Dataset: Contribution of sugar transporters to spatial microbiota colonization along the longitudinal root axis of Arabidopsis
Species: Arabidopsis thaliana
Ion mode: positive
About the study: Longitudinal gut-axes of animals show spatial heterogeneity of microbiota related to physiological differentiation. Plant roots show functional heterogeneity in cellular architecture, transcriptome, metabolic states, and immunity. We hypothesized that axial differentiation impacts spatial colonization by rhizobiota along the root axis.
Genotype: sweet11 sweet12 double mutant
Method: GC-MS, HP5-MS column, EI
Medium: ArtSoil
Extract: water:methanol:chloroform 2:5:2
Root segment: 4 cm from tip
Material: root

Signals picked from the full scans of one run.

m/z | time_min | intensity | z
257.2 | 15.63 | 1.3e4 | 1
72.1 | 15.63 | 1.2e4 | -
84.1 | 15.63 | 1.2e4 | -
61.0 | 15.63 | 1.1e4 | 1
313.3 | 15.64 | 6.6e5 | 1
328.3 | 15.64 | 6.2e4 | 1
201.1 | 15.64 | 6.1e4 | 1
133.0 | 15.64 | 5.5e4 | -
269.2 | 15.64 | 3.4e4 | 1
116.0 | 15.64 | 2.6e4 | -
97.1 | 15.64 | 2.2e4 | -
243.1 | 15.64 | 2.1e4 | 1
143.0 | 15.64 | 1.6e4 | -
229.1 | 15.64 | 1.4e4 | -
171.1 | 15.64 | 1.3e4 | -
105.0 | 15.64 | 1.2e4 | 1
271.2 | 15.64 | 1.2e4 | 1
71.1 | 15.64 | 1.1e4 | -
361.2 | 15.64 | 1.8e4 | 1
282.2 | 15.70 | 1.1e4 | 1
259.1 | 15.94 | 2.8e4 | 1
189.1 | 15.94 | 1.7e4 | 1
258.1 | 16.00 | 1.6e5 | 1
159.1 | 16.00 | 5.7e4 | 1
243.1 | 16.00 | 4.5e4 | 1
227.0 | 16.00 | 1.2e4 | 1
322.1 | 16.08 | 1.8e4 | 1
307.1 | 16.09 | 1.3e4 | -
103.1 | 16.09 | 2.9e4 | 1
205.1 | 16.10 | 3.7e4 | -
319.1 | 16.10 | 2.3e4 | 1
207.0 | 16.10 | 1.8e4 | -
73.1 | 16.10 | 1.2e5 | 1
117.0 | 16.10 | 1.3e4 | 1
217.1 | 16.10 | 1.3e5 | 1
129.0 | 16.10 | 2.1e4 | -
189.0 | 16.10 | 1.2e4 | 1
149.0 | 16.10 | 1.2e4 | 1
133.0 | 16.10 | 1.1e4 | -
361.2 | 16.11 | 9.0e4 | 1
169.0 | 16.11 | 1.9e4 | 1
271.1 | 16.11 | 1.7e4 | 1
191.1 | 16.11 | 1.6e4 | 1
243.1 | 16.11 | 1.6e4 | 1
204.1 | 16.11 | 5.3e4 | -
147.1 | 16.24 | 1.4e5 | 1
73.1 | 16.24 | 1.2e5 | 1
133.0 | 16.24 | 2.1e4 | -
205.1 | 16.24 | 1.1e4 | -
305.1 | 16.24 | 2.2e5 | 1
217.1 | 16.24 | 2.1e5 | 1
318.1 | 16.24 | 1.2e5 | -
191.1 | 16.24 | 1.0e5 | 1
265.1 | 16.24 | 5.1e4 | 1
319.1 | 16.24 | 5.0e4 | -
204.1 | 16.24 | 4.4e4 | -
432.2 | 16.24 | 2.3e4 | -
129.0 | 16.24 | 2.2e4 | 1
320.1 | 16.24 | 2.1e4 | -
433.2 | 16.24 | 2.1e4 | 1
367.2 | 16.24 | 1.9e4 | 1
103.0 | 16.24 | 1.8e4 | 1
221.1 | 16.24 | 1.7e4 | 1
291.1 | 16.24 | 1.4e4 | -
232.1 | 16.27 | 1.4e4 | 1
319.1 | 16.44 | 1.3e4 | 1
327.3 | 16.44 | 1.5e4 | 1
333.1 | 16.97 | 1.8e4 | 1
357.2 | 16.99 | 2.7e4 | 1
72.1 | 17.05 | 1.2e4 | -
117.0 | 17.05 | 5.2e5 | 1
132.0 | 17.05 | 3.1e5 | -
73.1 | 17.05 | 2.8e5 | 1
129.0 | 17.05 | 2.2e5 | 1
75.0 | 17.05 | 2.1e5 | 1
145.1 | 17.05 | 2.1e5 | 1
131.0 | 17.05 | 7.7e4 | -
201.1 | 17.05 | 7.6e4 | -
133.1 | 17.05 | 6.6e4 | -
313.3 | 17.05 | 4.1e4 | 1
69.1 | 17.05 | 4.0e4 | -
297.3 | 17.05 | 3.8e4 | 1
83.1 | 17.05 | 2.8e4 | -
185.1 | 17.05 | 2.8e4 | 1
116.1 | 17.05 | 2.7e4 | -
257.2 | 17.05 | 2.7e4 | 1
97.1 | 17.05 | 2.6e4 | -
187.1 | 17.05 | 2.5e4 | -
95.1 | 17.05 | 2.4e4 | -
159.1 | 17.05 | 2.2e4 | 1
98.1 | 17.05 | 2.0e4 | -
81.1 | 17.05 | 2.0e4 | -
143.0 | 17.05 | 1.9e4 | -
134.0 | 17.05 | 1.8e4 | -
111.1 | 17.05 | 1.6e4 | -
171.1 | 17.05 | 1.5e4 | 1
71.1 | 17.05 | 1.5e4 | -
67.0 | 17.05 | 1.5e4 | -
84.1 | 17.05 | 1.2e4 | -
61.0 | 17.05 | 1.1e4 | 1
85.1 | 17.05 | 1.1e4 | -
241.1 | 17.05 | 1.1e4 | -
109.1 | 17.05 | 1.1e4 | -
341.3 | 17.06 | 7.0e5 | 1
356.3 | 17.06 | 9.3e4 | 1
271.2 | 17.06 | 1.2e4 | 1
202.1 | 17.08 | 3.0e4 | 1
315.1 | 17.09 | 1.9e4 | 1
299.1 | 17.09 | 3.3e4 | 1
227.0 | 17.09 | 2.6e4 | 1
211.0 | 17.09 | 1.7e4 | 1
243.1 | 17.09 | 1.5e4 | -
191.1 | 17.09 | 1.1e4 | 1
414.2 | 17.12 | 1.0e5 | 1
242.1 | 17.12 | 3.1e4 | -
156.0 | 17.12 | 2.0e4 | -
183.1 | 17.12 | 1.6e4 | 1
325.1 | 17.12 | 1.5e4 | 1
128.1 | 17.12 | 1.5e4 | -
333.1 | 17.19 | 2.0e4 | -
218.1 | 17.38 | 1.2e4 | 1
315.1 | 17.82 | 1.1e4 | 1
73.0 | 17.91 | 3.0e4 | 1
299.0 | 17.91 | 2.1e4 | 1
387.2 | 17.91 | 1.9e4 | 1
221.1 | 18.24 | 1.1e4 | 1
318.1 | 18.55 | 1.8e4 | 1
299.0 | 18.55 | 1.1e4 | 1
315.1 | 18.56 | 1.1e4 | 1
204.1 | 19.01 | 1.1e4 | -
73.1 | 19.10 | 3.1e4 | 1
361.2 | 19.10 | 2.6e4 | 1
217.1 | 19.10 | 1.9e4 | 1
172.1 | 19.10 | 1.4e4 | 1
281.0 | 19.12 | 1.3e4 | 1
355.1 | 19.13 | 1.3e4 | 1
186.1 | 19.51 | 2.0e4 | 1
73.1 | 19.96 | 1.7e5 | 1
147.1 | 19.96 | 1.1e5 | 1
271.1 | 19.96 | 7.6e4 | 1
103.0 | 19.96 | 4.9e4 | 1
129.0 | 19.96 | 4.6e4 | 1
243.1 | 19.96 | 4.4e4 | 1
230.1 | 19.96 | 1.6e4 | -
245.1 | 19.96 | 1.3e4 | 1
361.2 | 19.96 | 6.1e5 | 1
217.1 | 19.96 | 2.0e5 | 1
437.2 | 19.96 | 9.2e4 | 1
169.1 | 19.96 | 6.8e4 | 1
451.2 | 19.96 | 3.7e4 | 1
319.2 | 19.96 | 3.6e4 | -
191.1 | 19.96 | 3.6e4 | 1
204.1 | 19.96 | 2.3e4 | -
221.1 | 19.96 | 2.2e4 | 1
355.1 | 19.96 | 2.0e4 | 1
205.1 | 19.96 | 1.9e4 | -
331.1 | 19.96 | 1.8e4 | 1
281.0 | 19.96 | 1.7e4 | 1
189.1 | 19.96 | 1.5e4 | -
133.0 | 19.96 | 1.5e4 | 1
320.1 | 19.96 | 1.4e4 | -
257.1 | 19.96 | 1.3e4 | 1
117.0 | 19.96 | 1.3e4 | 1
229.1 | 19.96 | 1.2e4 | -
231.1 | 19.96 | 1.1e4 | -
157.0 | 19.96 | 1.1e4 | 1
429.1 | 19.96 | 1.5e4 | 1
239.2 | 20.02 | 1.5e4 | 1
239.2 | 20.11 | 1.9e4 | 1
185.1 | 20.57 | 4.2e4 | 1
112.1 | 20.57 | 1.1e4 | -
361.2 | 20.58 | 1.6e4 | 1
204.1 | 20.66 | 2.2e4 | 1
217.1 | 20.66 | 1.3e4 | -
361.2 | 20.67 | 1.7e4 | 1
221.1 | 20.73 | 1.7e4 | 1
355.1 | 20.74 | 1.7e4 | -
429.1 | 20.74 | 1.3e4 | -
361.2 | 20.93 | 1.1e4 | 1
267.2 | 21.12 | 2.1e4 | 1
73.1 | 21.19 | 3.0e4 | -
201.1 | 21.19 | 1.4e4 | 1
267.2 | 21.20 | 2.5e4 | 1
341.2 | 21.20 | 1.1e4 | 1
148.1 | 21.21 | 1.8e4 | -
221.1 | 21.46 | 2.0e4 | 1
355.1 | 21.46 | 1.9e4 | 1
429.1 | 21.47 | 1.3e4 | 1
204.1 | 21.61 | 2.3e4 | 1
217.1 | 21.62 | 1.9e4 | -
191.0 | 21.62 | 1.9e4 | 1
129.0 | 21.94 | 1.3e4 | -
73.1 | 21.95 | 5.3e4 | 1
324.1 | 21.95 | 4.5e4 | 1
361.2 | 21.95 | 3.8e4 | 1
217.1 | 21.95 | 3.6e4 | 1
169.1 | 21.95 | 1.3e4 | 1
103.0 | 21.95 | 1.2e4 | -
271.1 | 21.95 | 1.2e4 | 1
243.1 | 21.95 | 1.2e4 | 1
204.1 | 21.99 | 1.3e5 | 1
191.0 | 21.99 | 3.0e4 | 1
355.1 | 22.15 | 2.2e4 | 1
221.1 | 22.15 | 2.1e4 | 1
429.1 | 22.15 | 1.4e4 | -
361.2 | 22.18 | 1.3e4 | 1
221.1 | 22.88 | 1.5e4 | 1
355.1 | 22.88 | 1.5e4 | 1
129.0 | 23.32 | 1.4e4 | -
343.3 | 23.32 | 1.2e4 | 1
83.1 | 23.52 | 2.1e4 | 1
129.1 | 23.52 | 1.6e4 | -
255.2 | 23.52 | 1.6e4 | 1
394.4 | 23.52 | 1.1e4 | 1
217.1 | 23.67 | 1.7e4 | 1
393.2 | 23.67 | 1.1e4 | -
221.1 | 23.70 | 1.1e4 | -
355.1 | 23.70 | 1.1e4 | 1
129.1 | 23.92 | 9.6e4 | 1
145.1 | 23.92 | 3.3e4 | -
119.1 | 23.92 | 2.8e4 | -
107.1 | 23.92 | 2.6e4 | -
159.1 | 23.92 | 2.4e4 | -
81.1 | 23.92 | 2.2e4 | 1
109.1 | 23.92 | 2.0e4 | -
163.1 | 23.92 | 1.9e4 | 1
143.1 | 23.92 | 1.8e4 | -
69.1 | 23.92 | 1.7e4 | -
71.1 | 23.92 | 1.6e4 | 1
120.1 | 23.92 | 1.6e4 | -
93.1 | 23.92 | 1.6e4 | -
85.1 | 23.92 | 1.5e4 | 1
97.1 | 23.92 | 1.3e4 | 1
111.1 | 23.92 | 1.2e4 | 1
203.1 | 23.92 | 1.1e4 | -
396.4 | 23.92 | 1.0e5 | 1
357.4 | 23.92 | 9.6e4 | 1
486.5 | 23.92 | 4.2e4 | 1
381.4 | 23.92 | 4.1e4 | 1
73.1 | 23.92 | 3.6e4 | -
95.1 | 23.92 | 3.2e4 | -
121.1 | 23.92 | 3.2e4 | -
255.2 | 23.92 | 2.9e4 | 1
133.1 | 23.92 | 2.7e4 | -
356.3 | 23.92 | 2.6e4 | -
161.1 | 23.92 | 2.4e4 | -
105.1 | 23.92 | 2.1e4 | -
135.1 | 23.92 | 2.1e4 | -
160.1 | 23.92 | 1.9e4 | -
275.3 | 23.92 | 1.9e4 | 1
217.1 | 23.92 | 1.9e4 | 1
149.1 | 23.92 | 1.8e4 | 1
213.1 | 23.92 | 1.7e4 | -
91.0 | 23.92 | 1.4e4 | -
173.1 | 23.92 | 1.4e4 | -
471.4 | 23.92 | 1.3e4 | 1
123.1 | 23.92 | 1.2e4 | 1
177.1 | 23.92 | 1.1e4 | -
215.2 | 23.92 | 1.1e4 | -
221.1 | 24.35 | 1.2e4 | -
